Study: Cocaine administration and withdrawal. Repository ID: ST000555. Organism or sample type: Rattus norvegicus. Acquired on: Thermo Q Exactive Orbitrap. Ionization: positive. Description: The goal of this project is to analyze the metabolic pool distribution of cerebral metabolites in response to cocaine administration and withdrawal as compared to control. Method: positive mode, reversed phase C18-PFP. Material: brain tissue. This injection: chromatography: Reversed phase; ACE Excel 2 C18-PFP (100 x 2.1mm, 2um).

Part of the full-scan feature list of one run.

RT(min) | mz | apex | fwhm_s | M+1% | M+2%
3.15 | 682.4 | 3.7e4 | 4 | - | -
3.15 | 642.0 | 3.7e4 | 3 | - | -
3.15 | 954.1 | 3.2e4 | 4 | - | -
3.15 | 655.9 | 3.2e4 | 2 | - | -
3.15 | 701.8 | 3.1e4 | 6 | - | -
3.15 | 903.3 | 3.1e4 | 4 | - | -
3.15 | 283.9 | 1.3e5 | 2 | 16 | -
3.15 | 855.3 | 1.2e5 | 3 | - | -
3.15 | 726.9 | 1.1e5 | 2 | - | -
3.15 | 454.9 | 1.1e5 | 2 | - | -
3.15 | 649.6 | 1.0e5 | 3 | - | -
3.15 | 759.5 | 9.4e4 | 3 | - | -
3.15 | 567.9 | 8.6e4 | 2 | - | -
3.15 | 138.2 | 8.4e4 | 2 | - | -
3.15 | 881.9 | 8.2e4 | 4 | - | -
3.15 | 659.8 | 7.9e4 | 5 | - | -
3.15 | 786.0 | 6.9e4 | 2 | - | -
3.15 | 156.1 | 6.6e4 | 2 | - | -
3.15 | 826.3 | 5.0e4 | 4 | - | -
3.15 | 834.6 | 4.4e4 | 5 | - | -
3.15 | 686.2 | 4.3e4 | 3 | - | -
3.15 | 652.6 | 4.2e4 | 3 | - | -
3.15 | 788.2 | 3.9e4 | 2 | - | -
3.15 | 863.5 | 3.8e4 | 4 | - | -
3.15 | 614.3 | 3.7e4 | 2 | - | -
3.15 | 885.0 | 3.6e4 | 4 | - | -
3.15 | 298.3 | 3.5e4 | 3 | - | -
3.15 | 991.8 | 3.4e4 | 5 | - | -
3.15 | 283.1 | 3.1e4 | 4 | - | -
3.15 | 654.4 | 3.1e4 | 8 | - | -
3.16 | 810.5 | 1.1e5 | 4 | - | -
3.16 | 897.4 | 7.5e4 | 2 | - | -
3.16 | 993.5 | 5.9e4 | 2 | - | -
3.16 | 692.2 | 5.8e4 | 2 | - | -
3.16 | 748.1 | 5.2e4 | 5 | - | -
3.16 | 637.0 | 5.1e4 | 5 | - | -
3.16 | 707.9 | 5.0e4 | 4 | - | -
3.16 | 850.3 | 5.0e4 | 1 | 70 | -
3.16 | 960.9 | 4.1e4 | 5 | - | -
3.16 | 921.3 | 3.8e4 | 2 | - | -
3.16 | 773.5 | 3.5e4 | 3 | - | -
3.16 | 994.2 | 3.4e4 | 4 | - | -
3.16 | 862.6 | 3.2e4 | 6 | - | -
3.16 | 694.8 | 8.6e4 | 2 | - | -
3.16 | 548.7 | 5.6e4 | 2 | - | -
3.16 | 188.1 | 4.4e4 | 2 | - | -
3.16 | 731.5 | 4.4e4 | 4 | - | -
3.16 | 762.0 | 4.3e4 | 4 | - | -
3.16 | 776.3 | 4.3e4 | 4 | - | -
3.16 | 852.6 | 3.9e4 | 5 | - | -
3.16 | 602.8 | 3.9e4 | 6 | - | -
3.16 | 226.2 | 3.9e4 | 2 | - | -
3.16 | 304.2 | 3.7e4 | 2 | - | -
3.16 | 778.7 | 3.6e4 | 3 | - | -
3.16 | 833.0 | 3.1e4 | 1 | - | -
3.16 | 638.5 | 3.1e4 | 2 | - | -
3.17 | 716.1 | 1.4e5 | 3 | - | -
3.17 | 597.0 | 8.8e4 | 3 | 30 | -
3.17 | 565.2 | 7.7e4 | 4 | - | -
3.17 | 864.5 | 4.6e4 | 3 | - | -
3.17 | 943.3 | 4.6e4 | 3 | - | -
3.17 | 568.8 | 4.3e4 | 3 | - | -
3.17 | 733.2 | 4.3e4 | 1 | - | -
3.17 | 805.3 | 4.3e4 | 10 | - | -
3.17 | 711.8 | 4.3e4 | 4 | - | -
3.17 | 783.2 | 4.1e4 | 3 | - | -
3.17 | 564.0 | 3.9e4 | 4 | - | -
3.17 | 925.6 | 3.6e4 | 5 | - | -
3.18 | 293.2 | 1.4e5 | 2 | 25 | -
3.18 | 564.2 | 6.9e4 | 3 | - | -
3.18 | 561.6 | 5.0e4 | 2 | - | -
3.18 | 944.1 | 4.6e4 | 4 | - | -
3.18 | 760.4 | 4.2e4 | 2 | - | -
3.18 | 779.5 | 4.1e4 | 6 | - | -
3.18 | 674.4 | 3.9e4 | 3 | - | -
3.18 | 755.0 | 3.8e4 | 4 | - | -
3.18 | 690.2 | 3.2e4 | 8 | - | -
3.18 | 961.3 | 3.1e4 | 9 | - | -
3.19 | 719.8 | 1.4e5 | 3 | - | -
3.19 | 894.7 | 1.1e5 | 3 | - | -
3.19 | 847.7 | 8.0e4 | 5 | - | -
3.19 | 960.0 | 7.5e4 | 4 | - | -
3.19 | 748.6 | 6.7e4 | 4 | - | -
3.19 | 277.1 | 3.8e4 | 4 | - | -
3.19 | 736.5 | 1.1e5 | 3 | - | -
3.19 | 959.6 | 8.2e4 | 3 | - | -
3.19 | 249.3 | 7.4e4 | 3 | - | -
3.19 | 848.2 | 5.9e4 | 4 | 35 | -
3.19 | 770.0 | 4.8e4 | 6 | - | -
3.19 | 172.2 | 4.7e4 | 9 | - | -
3.19 | 692.5 | 4.4e4 | 7 | 60 | -
3.19 | 753.4 | 4.2e4 | 8 | 75 | -
3.19 | 584.7 | 3.7e4 | 3 | - | -
3.19 | 143.2 | 3.5e4 | 25 | - | -
3.19 | 228.1 | 3.2e4 | 5 | - | -
3.20 | 825.9 | 3.7e4 | 3 | - | -
3.20 | 661.3 | 3.5e4 | 2 | - | -
3.20 | 835.5 | 3.2e4 | 6 | - | -
3.21 | 826.9 | 3.9e4 | 3 | - | -
3.21 | 207.0 | 3.7e4 | 6 | - | -
3.21 | 963.3 | 3.4e4 | 3 | - | -
3.21 | 903.9 | 3.3e4 | 5 | - | -
3.21 | 359.3 | 3.2e4 | 4 | - | -
3.21 | 319.3 | 9.2e4 | 3 | 24 | -
3.21 | 263.3 | 6.2e4 | 3 | 22 | -
3.22 | 901.5 | 1.3e5 | 3 | - | -
3.22 | 881.3 | 6.7e4 | 2 | - | -
3.22 | 914.7 | 3.3e4 | 3 | - | -
3.23 | 770.8 | 8.8e4 | 3 | - | -
3.23 | 587.5 | 7.1e4 | 3 | - | -
3.23 | 732.5 | 4.6e4 | 5 | - | -
3.23 | 362.2 | 4.1e4 | 2 | 35 | -
3.23 | 926.7 | 4.0e4 | 6 | - | -
3.23 | 361.3 | 3.7e4 | 2 | - | -
3.23 | 907.1 | 3.2e4 | 3 | 54 | -
3.23 | 785.4 | 1.0e5 | 2 | 60 | 16
3.23 | 159.1 | 1.0e5 | 2 | - | -
3.23 | 718.5 | 9.8e4 | 5 | - | -
3.23 | 583.3 | 8.9e4 | 3 | 47 | -
3.23 | 611.9 | 5.6e4 | 4 | - | -
3.24 | 815.8 | 9.9e4 | 3 | 32 | -
3.24 | 762.9 | 9.0e4 | 3 | - | -
3.24 | 698.2 | 8.7e4 | 3 | - | -
3.24 | 904.8 | 6.6e4 | 3 | - | -
3.24 | 621.3 | 6.1e4 | 3 | 43 | -
3.24 | 612.3 | 5.4e4 | 5 | - | -
3.24 | 616.9 | 5.4e4 | 4 | - | -
3.24 | 863.1 | 5.0e4 | 3 | - | -
3.24 | 912.5 | 3.6e4 | 8 | 82 | -
3.24 | 763.4 | 3.5e4 | 4 | 73 | -
3.24 | 626.1 | 3.4e4 | 3 | - | -
3.24 | 808.7 | 3.1e4 | 7 | - | -
3.24 | 695.3 | 3.1e4 | 4 | - | -
3.25 | 698.7 | 7.2e4 | 2 | 21 | -
3.25 | 923.7 | 5.8e4 | 3 | 37 | -
3.25 | 816.4 | 5.0e4 | 9 | - | -
3.25 | 809.6 | 4.8e4 | 4 | - | -
3.25 | 495.2 | 4.8e4 | 2 | - | -
3.25 | 705.2 | 4.3e4 | 4 | - | -
3.25 | 601.1 | 3.8e4 | 2 | - | -
3.25 | 840.2 | 3.1e4 | 5 | - | -
3.25 | 599.5 | 1.3e5 | 3 | - | -
3.25 | 809.2 | 5.4e4 | 5 | - | -
3.25 | 729.3 | 3.9e4 | 3 | - | -
3.25 | 704.3 | 3.7e4 | 3 | - | -
3.25 | 672.6 | 3.1e4 | 2 | - | -
3.25 | 938.6 | 3.1e4 | 3 | - | -
3.26 | 897.9 | 9.2e4 | 5 | - | -
3.26 | 905.3 | 7.6e4 | 4 | - | -
3.26 | 791.2 | 5.5e4 | 3 | - | -
3.26 | 671.8 | 4.3e4 | 2 | - | -
3.26 | 714.5 | 3.9e4 | 4 | - | -
3.26 | 713.7 | 3.6e4 | 3 | - | -
3.27 | 892.7 | 8.4e4 | 3 | - | -
3.27 | 550.3 | 4.9e4 | 3 | - | -
3.27 | 315.2 | 4.8e4 | 3 | - | -
3.27 | 927.5 | 4.7e4 | 3 | - | -
3.27 | 316.2 | 3.2e4 | 3 | - | -
3.28 | 994.7 | 1.4e5 | 3 | - | -
3.28 | 664.4 | 7.0e4 | 2 | 58 | -
3.28 | 668.8 | 4.7e4 | 4 | 47 | -
3.28 | 790.2 | 3.8e4 | 3 | - | -
3.28 | 750.3 | 3.8e4 | 4 | - | -
3.28 | 996.5 | 3.5e4 | 3 | - | -
3.28 | 994.0 | 3.4e4 | 3 | - | -
3.28 | 546.9 | 6.6e4 | 3 | - | -
3.28 | 654.7 | 5.1e4 | 2 | - | -
3.28 | 888.0 | 4.0e4 | 3 | - | -
3.28 | 726.6 | 3.2e4 | 6 | - | -
3.29 | 888.5 | 8.6e4 | 3 | 53 | -
3.29 | 903.5 | 6.1e4 | 3 | - | -
3.29 | 194.2 | 5.1e4 | 8 | - | -
3.29 | 872.4 | 4.8e4 | 4 | - | -
3.29 | 902.6 | 4.7e4 | 3 | - | -
3.29 | 95.4 | 3.7e4 | 3 | - | -
3.30 | 162.0 | 5.7e4 | 36 | - | -
3.30 | 192.1 | 5.1e4 | 2 | - | -
3.31 | 248.0 | 5.6e4 | 3 | - | -
3.31 | 291.2 | 3.8e4 | 2 | - | -
3.31 | 741.2 | 1.0e5 | 2 | 26 | -
3.31 | 95.7 | 9.6e4 | 5 | - | -
3.31 | 759.4 | 7.6e4 | 3 | - | -
3.31 | 764.7 | 5.4e4 | 4 | - | -
3.32 | 798.1 | 7.8e4 | 3 | - | -
3.32 | 638.7 | 6.4e4 | 2 | - | -
3.32 | 303.3 | 6.0e4 | 2 | - | -
3.32 | 764.0 | 5.5e4 | 3 | 43 | -
3.32 | 880.3 | 4.1e4 | 2 | 67 | -
3.32 | 743.6 | 3.4e4 | 3 | 60 | -
3.32 | 275.3 | 3.4e4 | 4 | - | -
3.33 | 218.2 | 8.2e4 | 2 | - | -
3.33 | 639.4 | 4.3e4 | 3 | - | -
3.33 | 638.5 | 4.1e4 | 6 | - | -
3.33 | 917.9 | 3.2e4 | 3 | - | -
3.33 | 338.2 | 3.1e4 | 4 | - | -
3.33 | 632.4 | 5.5e4 | 2 | - | -
3.33 | 462.3 | 4.2e4 | 2 | - | -
3.33 | 141.2 | 4.1e4 | 44 | - | -
3.33 | 463.4 | 3.5e4 | 3 | - | -
3.34 | 648.2 | 3.3e4 | 3 | 53 | -
3.35 | 278.1 | 4.8e4 | 3 | - | -
3.35 | 753.7 | 3.1e4 | 5 | - | -
3.35 | 150.2 | 1.4e5 | 3 | - | -
3.35 | 794.5 | 9.0e4 | 4 | - | -
3.35 | 280.2 | 4.7e4 | 3 | - | -
3.35 | 682.4 | 3.7e4 | 3 | - | -
3.36 | 197.1 | 1.2e5 | 4 | - | -
3.36 | 924.7 | 9.8e4 | 2 | 49 | -
3.36 | 701.2 | 6.8e4 | 3 | - | -
3.36 | 214.0 | 6.4e4 | 5 | - | -
3.36 | 875.8 | 5.7e4 | 3 | - | -
3.36 | 818.9 | 5.3e4 | 3 | - | -
3.36 | 350.2 | 5.0e4 | 3 | 24 | -
3.36 | 794.2 | 4.3e4 | 4 | - | -
3.36 | 594.4 | 3.4e4 | 3 | - | -
3.37 | 90.2 | 1.2e5 | 105 | - | -
3.37 | 876.4 | 1.1e5 | 2 | - | -
3.37 | 702.6 | 9.2e4 | 3 | - | -
3.37 | 818.3 | 4.5e4 | 3 | - | -
3.37 | 265.2 | 3.7e4 | 2 | - | -
3.37 | 718.2 | 3.7e4 | 3 | - | -
3.38 | 707.4 | 1.2e5 | 3 | 16 | -
3.38 | 645.1 | 1.2e5 | 3 | - | -
3.38 | 839.1 | 6.2e4 | 3 | - | -
3.38 | 911.4 | 4.9e4 | 2 | - | -
3.38 | 175.0 | 3.9e4 | 16 | - | -
3.38 | 953.4 | 3.8e4 | 3 | - | -
3.38 | 317.3 | 3.3e4 | 2 | - | -
3.38 | 841.1 | 5.3e4 | 3 | 46 | -
3.38 | 753.1 | 5.0e4 | 4 | - | -
3.38 | 378.2 | 4.4e4 | 3 | - | -
3.38 | 867.3 | 4.3e4 | 3 | - | -
3.38 | 838.8 | 4.0e4 | 4 | 83 | -
3.38 | 949.5 | 3.3e4 | 5 | 61 | -
3.38 | 625.6 | 3.2e4 | 3 | - | -
3.39 | 859.8 | 7.4e4 | 3 | - | -
3.39 | 377.2 | 5.1e4 | 5 | - | -
3.39 | 753.3 | 4.3e4 | 3 | - | -
3.39 | 562.1 | 4.2e4 | 2 | - | -
3.39 | 734.3 | 3.1e4 | 3 | - | -
3.40 | 828.0 | 5.3e4 | 3 | - | -
3.40 | 758.5 | 3.3e4 | 2 | - | -
3.40 | 828.8 | 4.9e4 | 3 | - | -
3.41 | 911.7 | 5.4e4 | 7 | - | -
3.41 | 757.8 | 5.0e4 | 7 | - | -
3.41 | 843.7 | 3.5e4 | 3 | - | -
3.41 | 292.2 | 3.2e4 | 3 | - | -
3.42 | 184.1 | 8.5e4 | 3 | - | -
3.42 | 244.2 | 4.5e4 | 3 | - | -
3.42 | 890.2 | 3.7e4 | 3 | - | -
3.43 | 982.8 | 5.1e4 | 2 | 46 | -
3.43 | 355.2 | 3.9e4 | 3 | 35 | -
3.43 | 847.2 | 3.7e4 | 3 | - | -
3.43 | 889.7 | 3.3e4 | 8 | - | -
3.43 | 909.1 | 3.2e4 | 7 | - | -
3.43 | 263.9 | 1.2e5 | 2 | - | -
3.43 | 952.8 | 1.0e5 | 4 | 62 | -
3.43 | 831.1 | 1.0e5 | 5 | 41 | -
3.43 | 372.3 | 6.4e4 | 2 | - | -
3.43 | 95.3 | 3.6e4 | 4 | - | -
3.43 | 962.3 | 3.2e4 | 3 | - | -
3.44 | 901.4 | 7.2e4 | 2 | - | -
3.44 | 676.0 | 4.4e4 | 2 | - | -
3.44 | 918.7 | 4.1e4 | 6 | - | -
3.44 | 879.6 | 3.2e4 | 4 | 83 | -
3.45 | 676.5 | 4.7e4 | 2 | - | -
3.45 | 933.1 | 4.2e4 | 5 | 72 | -
3.45 | 959.6 | 4.1e4 | 3 | 66 | -
3.45 | 644.4 | 3.5e4 | 2 | - | -
3.45 | 939.2 | 3.2e4 | 5 | - | -
3.45 | 95.9 | 9.8e4 | 7 | - | -
3.45 | 469.1 | 7.6e4 | 3 | - | -
3.45 | 923.3 | 3.5e4 | 5 | - | -
3.45 | 886.3 | 3.4e4 | 2 | 68 | -
3.45 | 719.3 | 3.3e4 | 3 | - | -
3.45 | 328.4 | 3.2e4 | 4 | - | -
3.46 | 870.4 | 1.0e5 | 4 | - | -
3.46 | 208.2 | 5.3e4 | 3 | - | -
3.46 | 708.1 | 5.1e4 | 2 | - | -
3.46 | 258.2 | 4.1e4 | 5 | - | -
3.46 | 700.3 | 3.7e4 | 11 | - | -
3.46 | 727.4 | 3.4e4 | 2 | - | -
3.47 | 119.1 | 4.9e4 | 27 | - | -
3.47 | 622.1 | 4.5e4 | 3 | 27 | -
3.47 | 746.3 | 4.0e4 | 2 | - | -
3.47 | 748.6 | 5.7e4 | 3 | 53 | -
3.47 | 318.2 | 3.6e4 | 5 | - | -
3.47 | 804.5 | 3.3e4 | 4 | - | -
3.48 | 652.3 | 1.4e5 | 2 | 29 | 18
3.48 | 352.2 | 1.4e5 | 2 | 23 | 17
3.48 | 689.4 | 4.6e4 | 3 | - | -
3.48 | 726.8 | 4.1e4 | 3 | - | -
3.48 | 929.1 | 3.2e4 | 7 | 76 | -
3.49 | 166.2 | 1.2e5 | 2 | - | -
3.49 | 130.2 | 1.1e5 | 2 | - | -
3.49 | 732.1 | 8.7e4 | 2 | 43 | -
3.49 | 657.5 | 6.2e4 | 2 | - | -
3.49 | 289.1 | 3.9e4 | 9 | - | -
3.49 | 729.6 | 3.5e4 | 5 | - | -
3.49 | 743.2 | 3.4e4 | 6 | - | -
3.49 | 604.9 | 8.7e4 | 3 | 57 | -
3.49 | 732.6 | 7.6e4 | 4 | - | -
3.49 | 133.2 | 7.0e4 | 3 | - | -
3.49 | 311.9 | 6.5e4 | 3 | - | -
3.49 | 775.7 | 6.2e4 | 2 | - | -
3.49 | 607.3 | 5.9e4 | 3 | - | -
3.49 | 736.4 | 5.5e4 | 4 | - | -
3.49 | 725.6 | 5.2e4 | 3 | - | -
3.49 | 311.0 | 4.7e4 | 4 | - | -
3.49 | 599.9 | 4.1e4 | 2 | - | -
3.49 | 330.6 | 4.0e4 | 3 | - | -
3.49 | 428.3 | 3.8e4 | 2 | - | -
3.49 | 750.3 | 3.7e4 | 3 | - | -
3.49 | 763.3 | 3.7e4 | 4 | - | -
3.49 | 742.2 | 3.4e4 | 4 | - | -
3.49 | 765.4 | 3.4e4 | 2 | - | -
3.50 | 597.9 | 1.3e5 | 2 | 49 | -
3.50 | 602.9 | 1.0e5 | 2 | - | -
3.50 | 603.9 | 8.5e4 | 3 | - | -
3.50 | 449.9 | 8.4e4 | 3 | - | -
3.50 | 580.0 | 7.4e4 | 2 | 61 | -
3.50 | 241.1 | 7.2e4 | 3 | - | -
3.50 | 766.5 | 5.7e4 | 2 | - | -
3.50 | 296.0 | 5.2e4 | 2 | - | -
3.50 | 314.2 | 4.8e4 | 4 | - | -
3.50 | 315.1 | 4.7e4 | 4 | - | -
3.50 | 313.0 | 4.6e4 | 4 | - | -
3.50 | 298.0 | 4.5e4 | 4 | - | -
3.50 | 655.7 | 4.4e4 | 2 | - | -
3.50 | 316.0 | 4.4e4 | 3 | - | -
3.50 | 683.2 | 3.7e4 | 3 | 64 | -
3.50 | 801.9 | 3.3e4 | 4 | - | -
3.50 | 796.8 | 3.2e4 | 3 | - | -
3.50 | 277.2 | 3.1e4 | 2 | - | -
3.50 | 417.2 | 3.1e4 | 4 | - | -
3.51 | 134.3 | 1.3e5 | 2 | - | -
3.51 | 202.1 | 1.2e5 | 4 | - | -
3.51 | 136.3 | 1.1e5 | 3 | - | -
3.51 | 785.1 | 1.1e5 | 2 | - | -
3.51 | 884.8 | 1.0e5 | 2 | - | -
3.51 | 152.2 | 9.8e4 | 4 | - | -
3.51 | 446.9 | 8.9e4 | 4 | - | -
3.51 | 314.8 | 8.6e4 | 3 | - | -
3.51 | 883.9 | 8.5e4 | 3 | - | -
3.51 | 255.2 | 8.3e4 | 2 | - | -
3.51 | 658.1 | 7.8e4 | 1 | - | -
3.51 | 270.1 | 7.4e4 | 2 | - | -
3.51 | 882.0 | 7.3e4 | 5 | 59 | -
3.51 | 381.9 | 6.9e4 | 2 | - | -
3.51 | 423.2 | 6.7e4 | 3 | - | -
3.51 | 425.2 | 6.7e4 | 3 | - | -
3.51 | 331.0 | 6.4e4 | 2 | - | -
3.51 | 606.8 | 6.1e4 | 2 | - | -
3.51 | 747.4 | 5.8e4 | 3 | - | -
3.51 | 593.0 | 5.7e4 | 4 | - | -
3.51 | 415.2 | 5.7e4 | 2 | - | -
3.51 | 734.5 | 4.8e4 | 4 | - | -
3.51 | 896.7 | 4.3e4 | 4 | - | -
3.51 | 426.2 | 4.0e4 | 3 | - | -
3.51 | 803.2 | 3.9e4 | 2 | - | -
3.51 | 240.2 | 3.8e4 | 3 | - | -
3.51 | 811.6 | 3.8e4 | 2 | - | -
3.51 | 137.2 | 3.7e4 | 11 | - | -
3.51 | 721.1 | 3.5e4 | 3 | - | -
3.51 | 99.2 | 3.5e4 | 12 | - | -
3.51 | 739.8 | 3.5e4 | 10 | - | -
3.51 | 576.0 | 3.3e4 | 4 | - | -
3.51 | 609.2 | 3.2e4 | 4 | - | -
3.51 | 895.1 | 3.2e4 | 2 | - | -
3.51 | 701.5 | 3.2e4 | 3 | - | -
3.51 | 682.1 | 3.2e4 | 2 | - | -
3.51 | 256.1 | 3.1e4 | 3 | - | -
3.51 | 614.2 | 3.1e4 | 2 | - | -
3.51 | 376.5 | 8.9e4 | 3 | - | -
3.51 | 250.1 | 6.7e4 | 2 | - | -
3.51 | 784.7 | 6.2e4 | 2 | 72 | -
3.51 | 913.8 | 5.6e4 | 5 | - | -
3.51 | 691.5 | 5.4e4 | 4 | - | -
3.51 | 610.9 | 4.6e4 | 6 | 63 | -
3.51 | 969.0 | 4.1e4 | 3 | - | -
3.51 | 319.3 | 4.0e4 | 5 | - | -
3.51 | 215.1 | 3.9e4 | 5 | - | -
3.51 | 746.4 | 3.4e4 | 3 | - | -
3.51 | 856.9 | 3.3e4 | 5 | - | -
3.51 | 937.9 | 3.3e4 | 9 | - | -
3.51 | 679.2 | 3.2e4 | 5 | 57 | -
3.51 | 863.1 | 3.2e4 | 2 | - | -
3.52 | 179.3 | 1.1e5 | 3 | - | -
3.52 | 445.9 | 1.1e5 | 3 | - | -
3.52 | 920.6 | 9.6e4 | 2 | 45 | -
3.52 | 95.5 | 7.5e4 | 5 | - | -
3.52 | 797.1 | 5.2e4 | 2 | - | -
3.52 | 602.2 | 5.0e4 | 4 | - | -
3.52 | 673.7 | 4.7e4 | 4 | 55 | -
3.52 | 424.2 | 4.6e4 | 3 | - | -
3.52 | 444.9 | 4.5e4 | 4 | - | -
3.52 | 857.7 | 3.8e4 | 3 | - | -
3.52 | 375.4 | 3.8e4 | 3 | - | -
3.52 | 758.3 | 3.5e4 | 2 | - | -
3.52 | 588.3 | 3.4e4 | 4 | - | -
